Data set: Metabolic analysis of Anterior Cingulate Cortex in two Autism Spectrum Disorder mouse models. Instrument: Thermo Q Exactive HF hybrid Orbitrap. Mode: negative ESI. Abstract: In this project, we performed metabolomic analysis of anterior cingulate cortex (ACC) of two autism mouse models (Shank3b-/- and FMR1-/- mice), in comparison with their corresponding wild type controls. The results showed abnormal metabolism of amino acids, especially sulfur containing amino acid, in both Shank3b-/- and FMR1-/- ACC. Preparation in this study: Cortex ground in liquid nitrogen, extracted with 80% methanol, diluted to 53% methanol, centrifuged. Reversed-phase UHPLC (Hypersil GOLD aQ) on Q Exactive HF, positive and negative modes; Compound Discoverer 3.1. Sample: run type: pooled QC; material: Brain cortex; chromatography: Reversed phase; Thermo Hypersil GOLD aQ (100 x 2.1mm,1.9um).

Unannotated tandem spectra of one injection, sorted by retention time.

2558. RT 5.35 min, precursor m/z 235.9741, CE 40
{59.014, 100} / {60.017, 2} / {191.984, 8} / {208.951, 3} / {235.974, 5}

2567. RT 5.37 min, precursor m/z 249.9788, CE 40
{130.944, 65} / {194.938, 58} / {207.969, 100}

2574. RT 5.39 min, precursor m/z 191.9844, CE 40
{59.014, 100} / {90.924, 3} / {93.930, 2} / {99.926, 3} / {107.927, 5} / {108.923, 2} / {117.929, 2} / {150.934, 2} / {191.984, 2}

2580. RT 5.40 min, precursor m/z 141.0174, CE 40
{52.079, 12} / {59.014, 100} / {128.144, 12}

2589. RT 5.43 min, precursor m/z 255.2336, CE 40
{255.150, 1} / {255.234, 100} / {255.299, 1}

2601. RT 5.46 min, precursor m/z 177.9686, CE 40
{59.014, 100} / {90.924, 3} / {91.931, 2} / {108.924, 1} / {151.953, 3} / {177.969, 2}

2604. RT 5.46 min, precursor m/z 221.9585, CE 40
{59.014, 100} / {80.965, 5} / {177.968, 48}

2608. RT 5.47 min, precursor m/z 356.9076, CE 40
{59.014, 100} / {79.018, 30} / {100.313, 33} / {168.385, 32} / {177.968, 50} / {244.577, 37}

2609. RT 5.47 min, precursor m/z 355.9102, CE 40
{58.002, 35} / {59.014, 100} / {73.071, 35} / {81.970, 36} / {119.134, 35} / {135.958, 62} / {177.969, 79} / {302.287, 48}

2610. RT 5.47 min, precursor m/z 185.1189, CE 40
{99.926, 26} / {185.119, 100}

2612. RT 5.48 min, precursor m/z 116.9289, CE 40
{99.926, 34} / {100.926, 3} / {116.929, 100}

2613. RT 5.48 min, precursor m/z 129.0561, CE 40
{51.132, 96} / {53.368, 85} / {101.137, 100} / {104.121, 81}

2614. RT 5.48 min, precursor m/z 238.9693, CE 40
{59.014, 100} / {60.017, 2} / {61.018, 3} / {116.929, 46} / {117.929, 3} / {125.003, 2} / {142.925, 11} / {152.932, 5} / {176.896, 8} / {194.907, 35} / {194.980, 2} / {195.907, 5} / {211.946, 5} / {218.813, 2} / {220.903, 6} / {238.969, 4}

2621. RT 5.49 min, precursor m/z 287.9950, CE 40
{59.014, 100} / {90.459, 10} / {181.122, 10} / {193.370, 10} / {210.290, 11} / {226.803, 9}

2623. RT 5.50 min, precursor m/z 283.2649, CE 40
{283.188, 1} / {283.265, 100}

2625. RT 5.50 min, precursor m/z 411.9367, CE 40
{59.014, 100} / {62.093, 12} / {72.068, 13} / {234.974, 27} / {235.974, 58} / {248.844, 14}

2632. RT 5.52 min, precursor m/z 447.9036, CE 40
{69.424, 77} / {73.071, 92} / {74.142, 75} / {78.344, 97} / {78.854, 83} / {87.841, 95} / {112.218, 87} / {115.333, 98} / {129.900, 85} / {237.368, 78} / {274.635, 100}

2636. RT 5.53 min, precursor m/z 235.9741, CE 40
{59.014, 100} / {60.017, 2} / {191.984, 8} / {208.951, 3} / {235.974, 5}

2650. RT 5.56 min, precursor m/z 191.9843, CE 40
{59.014, 100} / {90.924, 2} / {99.926, 2} / {107.927, 6} / {149.937, 2} / {150.934, 2}

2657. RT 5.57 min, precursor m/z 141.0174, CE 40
{59.014, 100} / {59.670, 10} / {73.068, 11} / {89.681, 10}

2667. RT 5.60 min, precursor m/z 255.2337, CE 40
{63.808, 1} / {255.234, 100}

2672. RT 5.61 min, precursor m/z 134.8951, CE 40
{99.926, 5} / {134.895, 100}

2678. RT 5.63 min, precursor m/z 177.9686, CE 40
{59.014, 100} / {90.924, 5} / {91.921, 1} / {91.932, 2} / {108.924, 1} / {151.953, 3} / {177.968, 1}

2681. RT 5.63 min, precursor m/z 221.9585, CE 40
{59.014, 100} / {60.796, 6} / {77.449, 6} / {158.358, 5} / {177.968, 52}

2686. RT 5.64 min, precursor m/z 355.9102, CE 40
{59.014, 100} / {83.996, 28} / {86.959, 30} / {135.958, 53} / {177.969, 70} / {302.306, 37}

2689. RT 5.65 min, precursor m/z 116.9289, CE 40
{99.926, 34} / {100.926, 3} / {116.929, 100}

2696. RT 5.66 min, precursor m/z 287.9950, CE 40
{59.014, 100} / {80.964, 13} / {119.846, 10} / {148.069, 10}

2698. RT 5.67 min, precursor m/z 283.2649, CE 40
{70.815, 1} / {283.265, 100}

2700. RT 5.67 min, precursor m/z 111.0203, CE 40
{65.053, 23} / {67.019, 25} / {111.020, 100}

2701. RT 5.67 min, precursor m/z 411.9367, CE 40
{59.014, 100} / {213.857, 15} / {234.976, 19} / {235.975, 62} / {302.286, 18} / {393.079, 17}

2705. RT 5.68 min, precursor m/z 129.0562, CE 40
{61.185, 91} / {67.817, 87} / {68.045, 99} / {109.660, 80} / {129.056, 100}

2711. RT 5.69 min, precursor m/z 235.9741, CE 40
{59.014, 100} / {60.017, 2} / {191.984, 7} / {208.951, 3} / {235.974, 4}

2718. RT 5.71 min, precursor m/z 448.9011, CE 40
{101.139, 87} / {255.604, 91} / {357.634, 100}

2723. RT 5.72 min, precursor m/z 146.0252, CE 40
{64.634, 8} / {146.025, 100}

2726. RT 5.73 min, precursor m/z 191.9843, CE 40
{59.014, 100} / {90.924, 3} / {107.926, 5} / {124.141, 1}

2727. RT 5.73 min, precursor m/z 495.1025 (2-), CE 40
{78.959, 100} / {97.565, 43} / {111.746, 45} / {128.890, 42} / {139.839, 53} / {180.774, 49} / {181.263, 47} / {292.730, 45} / {358.165, 46}

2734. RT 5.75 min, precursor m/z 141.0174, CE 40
{59.014, 100} / {101.134, 10} / {113.926, 15} / {125.099, 11}

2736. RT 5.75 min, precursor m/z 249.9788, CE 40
{51.934, 68} / {59.014, 73} / {92.094, 60} / {114.118, 62} / {130.943, 75} / {157.078, 78} / {165.957, 100} / {207.967, 89}

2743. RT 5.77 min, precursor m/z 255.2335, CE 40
{255.168, 1} / {255.234, 100} / {255.318, 1}

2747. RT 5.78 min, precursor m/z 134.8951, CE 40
{99.926, 6} / {134.895, 100}

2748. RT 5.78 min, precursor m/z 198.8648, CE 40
{54.911, 1} / {59.014, 64} / {74.059, 1} / {99.926, 100} / {100.926, 4} / {157.037, 4} / {159.016, 2}

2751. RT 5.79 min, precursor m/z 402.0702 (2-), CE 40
{58.092, 36} / {64.953, 48} / {74.007, 100} / {78.959, 51} / {92.686, 38} / {106.056, 35} / {153.798, 40} / {302.281, 51} / {313.828, 39} / {506.646, 47} / {595.631, 37} / {790.682, 41} / {803.775, 42}

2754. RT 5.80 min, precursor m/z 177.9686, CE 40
{59.014, 100} / {90.924, 4} / {91.922, 1} / {91.932, 2} / {151.953, 3} / {177.969, 2}

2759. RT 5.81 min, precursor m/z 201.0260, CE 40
{52.059, 1} / {59.014, 63} / {99.926, 100} / {100.926, 6} / {113.100, 1} / {157.036, 3} / {159.015, 2} / {159.895, 2} / {168.806, 1} / {201.026, 9}

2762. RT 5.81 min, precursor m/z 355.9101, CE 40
{59.014, 100} / {135.958, 33} / {149.119, 46} / {177.969, 51}

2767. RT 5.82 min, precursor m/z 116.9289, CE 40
{99.926, 34} / {100.926, 3} / {116.929, 100}

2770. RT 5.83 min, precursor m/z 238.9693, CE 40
{59.014, 100} / {60.017, 2} / {61.018, 3} / {72.901, 2} / {116.929, 40} / {117.929, 2} / {142.925, 11} / {152.932, 4} / {176.895, 7} / {194.907, 27} / {195.906, 3} / {211.947, 6} / {220.903, 5} / {238.970, 6}

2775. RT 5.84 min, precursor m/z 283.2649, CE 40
{70.815, 1} / {283.265, 100}

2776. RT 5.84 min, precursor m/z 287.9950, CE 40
{54.452, 11} / {59.014, 100} / {63.371, 9} / {64.101, 10} / {70.475, 10} / {70.685, 11} / {143.354, 10} / {154.234, 13} / {277.746, 10} / {279.709, 12}

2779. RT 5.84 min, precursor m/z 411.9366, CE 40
{59.014, 100} / {97.971, 16} / {234.976, 28} / {235.973, 82}

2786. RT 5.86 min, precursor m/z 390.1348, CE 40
{101.135, 64} / {128.035, 81} / {143.046, 92} / {183.061, 59} / {306.075, 100} / {331.247, 59}

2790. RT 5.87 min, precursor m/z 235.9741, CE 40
{59.014, 100} / {60.017, 2} / {191.984, 8} / {208.951, 3} / {235.974, 6}

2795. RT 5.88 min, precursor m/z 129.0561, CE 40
{53.679, 100} / {67.981, 88}

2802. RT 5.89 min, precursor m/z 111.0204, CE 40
{73.069, 32} / {102.020, 38} / {111.020, 100}

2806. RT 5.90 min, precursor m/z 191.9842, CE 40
{59.014, 100} / {75.043, 2} / {91.081, 2} / {107.926, 6} / {126.980, 1} / {128.105, 1} / {150.935, 2}

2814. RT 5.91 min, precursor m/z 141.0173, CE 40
{59.014, 100} / {113.927, 15} / {126.925, 9}

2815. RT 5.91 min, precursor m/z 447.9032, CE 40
{80.965, 89} / {202.962, 85} / {231.144, 78} / {386.066, 100} / {445.257, 82}

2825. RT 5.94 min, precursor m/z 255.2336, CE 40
{255.169, 1} / {255.234, 100} / {255.316, 1}

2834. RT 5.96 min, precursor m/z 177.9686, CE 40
{59.014, 100} / {90.924, 4} / {91.922, 1} / {91.932, 2} / {108.924, 1} / {151.953, 2} / {177.969, 2}

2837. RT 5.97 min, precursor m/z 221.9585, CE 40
{57.834, 7} / {59.014, 100} / {69.409, 8} / {74.336, 7} / {95.437, 7} / {101.786, 8} / {114.171, 8} / {144.977, 7} / {152.473, 9} / {177.968, 52}

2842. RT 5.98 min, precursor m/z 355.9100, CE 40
{52.046, 38} / {59.014, 100} / {176.868, 35} / {177.969, 75} / {194.768, 36} / {299.719, 34} / {302.285, 34} / {316.214, 37}

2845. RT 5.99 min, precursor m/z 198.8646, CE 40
{59.014, 53} / {99.926, 100} / {100.926, 3} / {138.962, 1} / {140.846, 1} / {157.036, 2} / {159.015, 2}

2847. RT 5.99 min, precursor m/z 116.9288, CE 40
{99.926, 34} / {100.926, 4} / {116.929, 100}

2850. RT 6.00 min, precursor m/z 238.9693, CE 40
{59.014, 100} / {60.017, 3} / {61.018, 2} / {80.907, 2} / {116.929, 35} / {117.929, 2} / {142.925, 8} / {152.932, 4} / {157.066, 2} / {166.807, 2} / {176.895, 5} / {194.906, 26} / {194.979, 3} / {211.945, 6} / {220.902, 3} / {238.969, 3}

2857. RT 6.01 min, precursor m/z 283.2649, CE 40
{283.189, 1} / {283.265, 100} / {283.361, 1}

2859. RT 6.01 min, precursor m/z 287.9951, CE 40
{59.014, 100} / {138.014, 11} / {175.213, 12} / {219.930, 11} / {274.178, 11} / {277.766, 14}

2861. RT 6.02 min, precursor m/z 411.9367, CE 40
{58.992, 16} / {59.014, 100} / {104.096, 13} / {110.066, 15} / {112.915, 14} / {218.124, 16} / {224.232, 16} / {234.975, 16} / {235.974, 64}

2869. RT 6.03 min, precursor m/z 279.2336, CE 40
{53.172, 2} / {279.234, 100}

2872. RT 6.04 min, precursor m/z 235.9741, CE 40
{59.014, 100} / {60.017, 2} / {191.985, 8} / {208.951, 3} / {235.974, 5}

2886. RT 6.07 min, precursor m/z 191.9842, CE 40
{59.014, 100} / {90.924, 2} / {91.932, 2} / {107.927, 6} / {129.839, 2}

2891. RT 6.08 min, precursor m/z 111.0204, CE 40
{60.612, 31} / {86.250, 38} / {102.844, 29} / {108.197, 33} / {111.020, 100}

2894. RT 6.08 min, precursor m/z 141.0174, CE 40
{59.014, 100} / {97.120, 8} / {113.926, 14}

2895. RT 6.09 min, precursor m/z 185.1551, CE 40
{99.926, 24} / {185.155, 100}

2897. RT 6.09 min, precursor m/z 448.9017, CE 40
{52.727, 79} / {55.403, 72} / {77.317, 76} / {80.634, 83} / {116.763, 94} / {290.040, 100} / {318.362, 88}
